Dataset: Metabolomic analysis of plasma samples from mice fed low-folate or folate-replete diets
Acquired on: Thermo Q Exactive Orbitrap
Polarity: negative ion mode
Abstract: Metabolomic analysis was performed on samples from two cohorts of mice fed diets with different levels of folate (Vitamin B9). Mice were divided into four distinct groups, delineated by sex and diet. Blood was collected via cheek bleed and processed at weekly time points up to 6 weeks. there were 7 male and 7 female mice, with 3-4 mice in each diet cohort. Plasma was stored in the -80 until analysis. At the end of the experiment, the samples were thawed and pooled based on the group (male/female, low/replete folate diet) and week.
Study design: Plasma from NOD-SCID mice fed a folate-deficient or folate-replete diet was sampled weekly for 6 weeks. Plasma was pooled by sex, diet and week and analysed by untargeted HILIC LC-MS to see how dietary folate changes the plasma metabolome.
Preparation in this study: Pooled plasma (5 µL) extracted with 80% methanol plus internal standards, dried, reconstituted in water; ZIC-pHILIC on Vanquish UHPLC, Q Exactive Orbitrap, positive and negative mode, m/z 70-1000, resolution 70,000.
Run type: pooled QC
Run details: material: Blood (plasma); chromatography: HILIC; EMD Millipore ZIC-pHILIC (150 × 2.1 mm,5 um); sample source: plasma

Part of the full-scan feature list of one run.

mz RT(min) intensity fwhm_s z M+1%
230.917 8.52 4.4e4 7 - -
142.999 8.52 4.0e4 17 - -
256.880 8.52 3.8e4 13 - -
152.940 8.52 3.8e4 14 - -
217.049 8.52 2.9e4 11 - -
136.878 8.54 7.9e4 7 - -
138.876 8.54 7.7e4 7 - -
394.858 8.54 6.2e4 14 1 29
193.014 8.54 4.9e4 9 - -
152.036 8.54 4.5e4 7 - -
228.088 8.54 2.7e4 8 - -
140.873 8.54 2.7e4 9 - -
176.830 8.54 2.2e4 25 - -
197.082 8.54 1.6e4 11 - -
503.978 8.54 1.5e4 6 - -
228.994 8.56 1.1e5 13 - -
239.116 8.56 3.7e4 8 - -
316.903 8.56 3.3e4 8 - -
452.817 8.56 3.1e4 11 - -
515.104 8.56 2.9e4 7 - -
102.020 8.56 2.1e4 17 - -
195.011 8.56 1.9e4 5 - -
154.937 8.56 1.9e4 9 - -
275.936 8.58 7.7e4 9 - -
346.880 8.58 6.8e4 13 - -
201.803 8.58 4.7e4 14 - -
164.836 8.58 3.5e4 9 - -
390.875 8.58 3.4e4 7 - -
242.104 8.58 3.3e4 11 - -
154.869 8.58 3.3e4 7 - -
390.887 8.58 3.3e4 6 - -
442.868 8.58 3.2e4 15 - -
214.914 8.58 3.0e4 11 - -
155.911 8.58 2.6e4 5 - -
203.057 8.58 2.2e4 11 - -
269.213 8.58 2.2e4 55 - -
132.873 8.58 2.1e4 15 - -
127.015 8.58 1.8e4 30 - -
162.839 8.60 1.3e5 11 - -
160.842 8.60 1.3e5 11 - -
